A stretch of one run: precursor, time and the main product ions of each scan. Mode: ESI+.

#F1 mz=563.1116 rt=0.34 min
563.112:100 434.120:72 435.124:17 376.076:11 519.121:6 436.118:5 264.018:5 364.076:3 505.069:3 392.107:3 461.076:2 393.013:2 377.079:2 520.122:2

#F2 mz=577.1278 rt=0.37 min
577.127:100 448.136:54 449.139:13 376.077:9 278.033:7 533.137:6 450.136:4 505.070:3 407.029:3 378.091:3 406.124:2 461.078:2 534.140:2 575.111:2 377.081:2 193.065:1 507.084:1

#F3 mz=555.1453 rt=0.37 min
214.037:100 196.025:56 367.034:37 171.986:33 125.070:28 385.046:27 153.069:20 312.985:18 238.038:15 171.081:12 215.040:8 189.998:8 178.013:8 537.135:7 153.973:7 368.038:6 197.029:6 216.035:5 386.049:5 555.142:5 369.033:5 135.056:5 239.043:3 173.983:3 141.973:3 330.991:3 387.038:3 111.053:3

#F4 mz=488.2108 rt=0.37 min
152.031:100 340.164:48 372.192:47 420.162:36 153.037:34 208.063:33 452.187:33 288.130:28 358.174:23 322.154:19 195.053:15 154.046:15 117.043:14 145.079:13 181.036:13 131.024:13 373.196:12 180.030:12 194.046:12 421.165:12 341.167:11 453.191:11 234.080:10 105.043:10 85.034:9 390.204:9 470.200:9 159.095:9

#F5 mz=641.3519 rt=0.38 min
579.349:100 580.354:35 597.362:33 395.198:20 598.365:12 641.351:12 581.356:6 396.201:4 207.085:4 413.210:4 599.364:3 557.294:3 577.337:2

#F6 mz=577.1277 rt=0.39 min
577.127:100 448.136:69 449.139:15 376.076:11 278.033:9 533.137:6 349.167:5 450.137:5 505.068:4 407.028:3 534.139:2 406.126:2 378.090:2 461.080:2 507.077:2 377.083:2 193.066:1

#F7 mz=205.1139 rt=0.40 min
121.063:100 134.071:22 105.042:9 122.069:9 184.006:8 202.022:7 144.022:6 106.038:6 148.090:6 103.025:6 120.054:4 107.043:4 128.037:4 135.076:3 97.964:3 145.080:3 119.058:3 148.052:3 165.996:3 175.012:3 126.985:3 190.021:3 148.069:3 144.058:3

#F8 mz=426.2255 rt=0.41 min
232.064:100 152.031:86 208.062:63 194.045:47 356.160:40 161.074:36 182.044:21 233.068:20 153.038:18 154.046:14 338.149:14 107.021:13 209.065:12 81.038:11 340.162:11 230.083:11 180.029:11 214.038:10 246.081:10 236.060:10 358.176:9 388.188:9 111.017:9 357.163:8 234.066:8 288.094:8 204.066:8 270.082:7

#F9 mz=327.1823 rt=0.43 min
128.046:100 172.113:45 72.048:23 96.016:11 129.049:7 173.116:5

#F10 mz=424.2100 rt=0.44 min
232.064:100 152.031:100 356.159:62 194.046:40 161.077:38 105.042:28 338.148:27 233.068:26 107.021:25 184.025:25 357.165:24 208.061:22 83.017:21 182.043:21 388.182:19 131.062:18 81.038:18 129.045:16 111.018:16 109.037:15 166.048:15 180.029:14 145.079:14 153.034:14 154.045:14 79.022:14 133.077:13 143.062:13

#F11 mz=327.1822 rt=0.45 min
128.046:100 172.113:43 72.047:30 129.048:9 96.016:9 133.075:4 173.116:4 105.042:4 121.039:3 119.056:3 79.023:2 163.095:2 109.074:2

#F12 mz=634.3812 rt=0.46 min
134.072:100 347.188:33 135.076:11 348.192:9 349.166:8 158.095:6 186.094:6

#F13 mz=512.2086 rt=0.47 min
400.240:100 360.246:74 512.207:66 510.279:52 401.243:28 361.249:23 342.236:19 83.018:14 212.032:9 260.186:8 105.041:8 328.217:7 378.259:7 119.059:7 410.224:7 361.204:7 169.080:6 145.077:6 131.060:5 85.034:5 246.169:5 510.194:5 111.051:4 201.977:4 261.190:4 509.254:4 228.157:4 359.180:4

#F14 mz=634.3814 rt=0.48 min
134.072:100 347.186:31 215.069:18 211.038:16 198.041:15 186.093:11 135.076:11 348.194:9 239.033:9 349.166:8 575.316:7 200.021:7 395.158:6 158.095:6 453.123:4 577.329:4 395.207:3 193.026:3 199.043:3 399.188:3 363.146:3 225.096:3 307.172:3 341.166:3 418.230:3 337.110:3 167.085:3 337.146:3

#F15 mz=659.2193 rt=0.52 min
659.218:100 615.229:27 616.227:9 431.113:7 557.180:6 417.140:4 373.190:4 594.354:3 656.354:3 372.177:3 601.180:3 536.290:3 571.311:3 617.249:3 161.076:2 309.195:2 545.220:2 558.187:2 375.211:2 126.040:2 233.021:2 657.294:2 411.218:2 258.137:2 642.324:2 506.269:2 347.137:2 475.099:2

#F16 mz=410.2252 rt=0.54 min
410.224:100 341.151:10 204.082:8 105.042:8 100.083:8 392.217:8 119.059:6 168.027:6 197.079:6 91.025:6 149.034:6 408.236:5 343.170:5 390.200:5 143.066:5 152.035:5 214.128:4 129.046:4 133.078:4 107.058:4 97.034:4 115.027:4 199.093:4 187.092:4 163.090:4 344.249:4 213.145:4 157.079:4

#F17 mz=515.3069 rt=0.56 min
515.307:100 361.202:36 362.204:8 513.291:4 360.244:3 400.240:3 359.185:2 513.243:1 512.205:1 363.210:1 361.250:1 345.170:1 401.240:1

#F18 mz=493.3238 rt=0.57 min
339.219:100 168.081:83 185.109:58 136.052:44 340.222:26 109.074:13 153.080:11 127.087:10 186.113:9 169.083:6 155.085:5 341.222:5 224.151:4 105.042:4 491.317:4 137.054:3 410.172:3 210.132:3 337.206:3 307.192:3 107.059:3 117.044:2 183.097:2 428.178:2 384.205:2 93.040:2 309.193:2 429.183:2

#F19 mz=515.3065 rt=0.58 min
515.306:100 361.202:38 362.204:9 513.286:4 400.239:3 360.248:1 513.243:1 359.191:1 361.248:1 363.211:1

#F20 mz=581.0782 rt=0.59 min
581.078:100 452.086:53 454.084:21 547.116:12 453.087:11 418.126:9 394.043:7 264.018:4 537.086:3 393.012:3 523.037:3 396.042:3 455.086:3 479.041:3 182.008:2 548.114:2 371.029:2 395.044:2 410.075:2 525.038:2 539.088:2 200.018:2 416.112:2 265.025:1 301.061:1 579.327:1 171.988:1 353.014:1

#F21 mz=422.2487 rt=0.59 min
114.101:100 152.031:21 422.249:18 100.084:8 105.042:7 208.061:6 121.039:6 160.113:5 168.026:5 356.161:5 115.104:5 232.064:5 354.141:4 194.044:4 250.074:4 161.074:3 338.152:3 85.057:3 107.021:3 246.078:3 184.023:3 119.060:3 154.049:2 288.093:2 244.067:2 420.235:2 355.145:2 190.049:2

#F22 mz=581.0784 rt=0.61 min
581.079:100 452.086:67 454.084:23 453.090:15 547.117:10 394.042:10 418.126:6 264.018:5 455.087:5 523.031:5 537.087:4 393.016:4 479.041:3 396.036:3 409.010:3 200.020:3 410.075:2 416.104:2 182.008:2 395.048:2 363.073:2 456.082:2 301.065:2 525.036:2 548.121:2 178.069:2 360.084:1 419.126:1

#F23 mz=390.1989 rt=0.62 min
114.101:100 121.075:17 388.262:15 109.074:15 115.105:10 219.158:9 107.058:9 135.092:8 163.127:8 161.112:7 191.159:6 163.092:6 128.081:5 149.002:4 160.112:4 123.092:4 201.145:3 147.094:3 149.076:3 142.097:3 93.042:3 119.058:3 149.111:3 133.075:3 250.202:3 145.079:2 114.066:2 254.237:2

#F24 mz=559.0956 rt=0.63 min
200.020:100 182.006:44 171.985:38 353.017:34 371.033:26 557.307:19 556.291:18 224.023:14 312.987:12 456.245:11 189.997:9 202.020:8 354.018:7 105.041:7 88.984:6 201.020:6 384.213:6 395.194:6 337.161:5 499.234:5 343.202:5 218.041:5 307.140:5

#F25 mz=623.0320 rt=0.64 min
623.032:100 540.005:82 477.986:30 558.016:27 475.991:19 393.964:18 455.983:16 413.972:12 415.967:11 331.945:11 541.008:9 351.952:7 289.932:6 457.981:5 353.948:4 287.936:4 291.928:4 373.959:4 478.984:4 269.925:4 333.940:3 559.015:3 290.916:3

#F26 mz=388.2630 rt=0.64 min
114.101:100 388.264:16 115.104:11 121.075:10 109.074:8 160.112:8 107.058:8 163.126:6 149.001:5 244.175:5 105.042:5 219.158:4 135.093:4 114.067:4 161.110:4 159.096:4 201.146:3 123.090:3 254.233:3 133.075:3 163.091:3 152.032:2 131.059:2 128.083:2 250.203:2

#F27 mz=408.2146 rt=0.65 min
152.031:100 208.062:92 358.176:65 340.163:50 154.047:45 194.046:38 234.079:34 232.064:24 216.067:24 182.044:21 390.201:20 163.091:20 236.059:19 153.038:15 372.190:15 232.100:15 168.028:13 180.027:13 272.098:12 184.023:12 131.062:12 95.020:11 230.086:11 322.153:11 81.038:11 178.049:10 209.066:10 359.177:10

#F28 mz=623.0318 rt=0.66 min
623.031:100 540.004:89 477.986:34 558.015:30 393.964:21 475.990:20 455.983:18 415.968:13 413.971:13 331.944:12 541.007:10 351.951:9 583.076:6 457.979:6 289.932:6 584.079:5 353.948:5 478.983:4 269.924:4 287.937:4 290.916:4 373.957:4 395.961:4 559.020:4

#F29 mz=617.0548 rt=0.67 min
581.078:100 583.075:42 540.005:42 582.080:28 452.087:25 477.986:15 558.016:13 393.965:9 455.983:8 454.085:8 475.988:7 584.077:7 617.054:6 196.025:6 224.058:5 413.971:5 214.037:5 415.968:5 453.089:5 331.944:5 394.042:3 242.071:3 351.953:3 189.998:3 200.020:3 289.931:2 353.948:2 537.090:2

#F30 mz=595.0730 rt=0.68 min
200.020:100 353.019:48 171.987:47 371.029:45 182.008:42 224.022:15 189.999:12 201.023:9 595.075:8 153.974:8 107.057:7 354.020:7 312.986:6 163.996:6 207.017:5 183.010:5 372.030:5 541.086:4 171.038:4 225.026:4 561.135:4 202.020:3 355.015:3 559.095:3 577.060:3 209.014:2 184.005:2 373.021:2

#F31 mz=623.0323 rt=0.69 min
623.032:100 540.004:87 477.986:33 558.015:27 393.965:18 475.991:18 455.985:16 413.972:13 415.968:12 331.945:10 541.008:9 351.953:8 289.932:6 457.980:5 584.080:5 583.076:5 269.925:4 291.927:4 373.959:4 353.950:4

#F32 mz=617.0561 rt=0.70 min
581.078:100 540.004:59 583.075:44 582.080:28 452.087:26 477.986:21 558.013:16 475.992:13 393.964:10 455.984:9 224.058:9 413.971:8 415.965:8 454.085:8 214.036:7 584.077:7 196.024:7 242.070:6 617.056:6 331.944:6 453.090:5 289.931:4 189.998:3 351.951:3 394.044:3 457.981:3 585.076:3 311.937:3

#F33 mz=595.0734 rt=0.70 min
200.020:100 182.008:48 561.133:48 353.017:46 171.986:46 371.030:43 466.100:36 432.140:22 468.100:17 354.022:13 224.022:12 467.104:12 189.999:9 372.030:9 201.024:8 278.032:8 394.044:8 562.134:7 355.015:7 153.974:7 312.985:6 183.011:6 433.144:6 107.058:5 469.104:5 171.037:4 373.023:4 517.136:4

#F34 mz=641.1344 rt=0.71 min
452.122:100 641.136:64 454.121:38 453.126:29 264.053:14 418.161:12 200.021:10 527.217:10 455.121:9 211.984:9 400.056:7 182.008:7 581.111:6 424.090:5 380.059:5 210.041:4 318.087:4 265.062:4 228.053:3 401.056:3 583.111:3 214.035:3 582.120:3 529.231:3 416.143:3 231.106:2 364.103:2 236.020:2

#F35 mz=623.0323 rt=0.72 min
623.032:100 540.004:83 477.986:32 558.016:26 475.990:19 393.965:18 455.983:17 413.971:14 331.945:11 415.967:11 541.008:10 351.952:8 289.932:6 457.979:5 125.966:4 353.948:4 291.928:4 478.986:4 395.960:4 373.958:4 290.917:4 269.923:4 329.948:4

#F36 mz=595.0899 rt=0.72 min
595.094:100 466.103:50 468.100:18 467.105:13 200.020:12 561.135:11 394.043:7 432.141:7 353.017:7 182.007:6 278.033:6 171.986:6 371.028:5 469.102:4 551.107:3 407.029:3 396.041:3 523.034:3 214.037:2 562.138:2 189.998:2 430.126:2 433.143:2 279.036:2 224.022:2 352.030:2 395.049:2 525.032:2

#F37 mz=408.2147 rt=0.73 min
208.062:100 152.031:70 340.163:34 194.045:33 182.045:30 358.174:27 232.065:24 236.057:20 209.064:17 154.046:15 153.036:14 390.206:13 100.083:12 234.080:11 372.191:10 145.078:10 195.050:10 341.167:10 105.041:10 258.082:10 359.185:10 232.100:10 168.028:10 159.095:10 166.047:9 81.038:9 204.067:9 119.059:9

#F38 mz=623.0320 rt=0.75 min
623.032:100 540.004:88 477.986:35 558.015:29 393.965:21 475.990:20 455.983:16 413.972:14 415.968:12 331.945:11 541.007:10 351.952:8 289.932:7 457.979:5 353.947:5 287.936:4 478.984:4 291.928:4 559.019:4 269.924:4 373.957:4

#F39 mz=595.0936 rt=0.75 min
595.094:100 466.102:51 468.100:20 467.105:12 561.133:10 394.042:8 278.034:7 432.141:6 523.036:4 214.036:4 407.029:3 469.106:3 396.043:3 551.103:2 562.144:2 423.023:2 385.044:2 553.101:2 525.029:2 200.019:2 352.025:1 524.044:1 424.091:1 279.039:1 367.036:1 430.127:1 171.988:1 479.039:1

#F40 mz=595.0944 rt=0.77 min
595.094:100 466.102:61 468.098:23 467.103:14 394.042:10 278.033:5 561.129:5 407.031:5 523.038:4 469.102:4 432.142:3 551.110:3 424.089:3 396.039:3 395.047:3 430.130:3 250.000:2 408.032:2 214.038:2 352.030:2 236.021:2 196.026:2 294.031:2 192.084:2 525.033:2 483.238:1 363.039:1 200.022:1

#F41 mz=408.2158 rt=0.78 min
208.062:100 152.030:45 340.164:25 232.064:20 182.043:17 209.066:15 358.176:15 154.047:14 390.203:14 161.076:12 155.047:11 153.037:11 194.045:10 236.060:9 180.067:7 145.078:6 105.041:6 191.053:5 83.018:5 341.166:5 93.040:5 100.084:5 178.048:4 237.063:4 272.100:4 121.042:4 207.088:4 162.075:4

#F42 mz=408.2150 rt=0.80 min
208.063:100 152.030:34 340.165:24 232.064:16 358.176:15 154.046:12 209.066:12 194.045:9 236.057:8 107.059:8 372.188:7 390.205:7 153.035:6 182.046:6 341.170:6 180.064:6 210.059:5 359.178:4 91.024:4 109.074:4 145.042:4 119.061:4 105.042:4 191.055:3 121.075:3 272.097:3 131.059:3 145.077:3

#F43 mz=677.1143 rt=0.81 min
641.136:100 452.123:87 643.133:45 677.113:35 454.120:34 642.138:30 453.127:24 644.138:9 211.982:9 264.055:7 581.114:7 400.054:7 455.124:5 583.109:4 416.145:4 380.060:4 639.117:3 582.123:2

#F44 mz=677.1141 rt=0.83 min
452.123:100 641.137:94 454.120:36 643.134:35 677.117:29 642.140:27 453.126:22 455.124:9 581.114:8 644.133:7 264.054:6 400.060:6 211.981:5 380.067:3 134.072:3 583.108:3 280.049:3 416.145:3 363.097:3 402.051:3 645.151:2

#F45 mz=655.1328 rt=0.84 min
224.059:100 214.036:70 196.025:65 242.070:58 189.998:52 171.986:19 225.061:14 170.006:13 188.019:11 215.038:7 197.028:7 414.047:7 216.034:5 171.035:4 243.073:4 394.055:4 655.131:4 207.018:4 380.065:3 237.108:3 416.044:3 178.013:3 134.072:3 466.120:3 396.054:3 198.022:3 107.057:3 378.067:3

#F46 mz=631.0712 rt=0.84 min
595.094:100 597.091:39 596.097:26 466.103:23 631.070:8 468.100:8 598.093:7 467.107:5 394.044:3 523.034:2 551.105:2

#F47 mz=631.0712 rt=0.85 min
595.094:100 597.092:40 596.098:28 466.102:24 468.100:8 598.094:7 631.070:7 467.106:6 394.042:3 599.088:3 278.034:2 551.103:2 214.037:2

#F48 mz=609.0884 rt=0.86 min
214.037:100 367.034:47 196.025:43 385.045:39 171.986:38 238.038:15 215.040:10 312.984:8 189.998:8 107.058:7 368.037:7 153.974:7 386.048:7 609.090:6 353.163:5 178.013:4 387.043:4 207.017:4 197.027:4 591.079:4 593.074:4 555.102:4 369.030:4 143.039:3 216.033:3 573.109:3 171.037:3 545.269:3

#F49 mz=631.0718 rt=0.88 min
595.094:100 597.092:42 596.097:30 466.102:28 468.101:9 598.094:8 631.071:7 467.106:6 394.043:4 278.034:3 214.037:2 385.044:2 599.091:2 523.037:2 407.029:2 551.104:2

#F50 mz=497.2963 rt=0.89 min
497.295:100 343.192:16 361.202:16 344.194:4 362.206:3 495.279:2 494.271:1

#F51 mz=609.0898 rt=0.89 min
214.037:100 196.025:45 367.034:40 171.986:39 385.045:38 238.039:14 189.998:11 215.039:10 312.984:7 368.038:7 386.048:6 153.974:6 107.057:5 609.090:5 178.012:5 171.038:4 353.163:4 591.078:4 197.029:4 216.033:4 387.042:4 593.074:3 555.100:3 207.016:3 369.032:3 143.039:3 209.014:3 573.111:3

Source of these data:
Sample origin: Lyngbya sp.
MS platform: impact HD
This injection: shrimp association: shrimp; latitude and longitude as deposited: 10.41 S, 150.63 E; material: cyanobacterial biomass; extract: dichloromethane-methanol (2:1); setting: Papua New Guinea
Data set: Moorena bouillonii extracts
Accession: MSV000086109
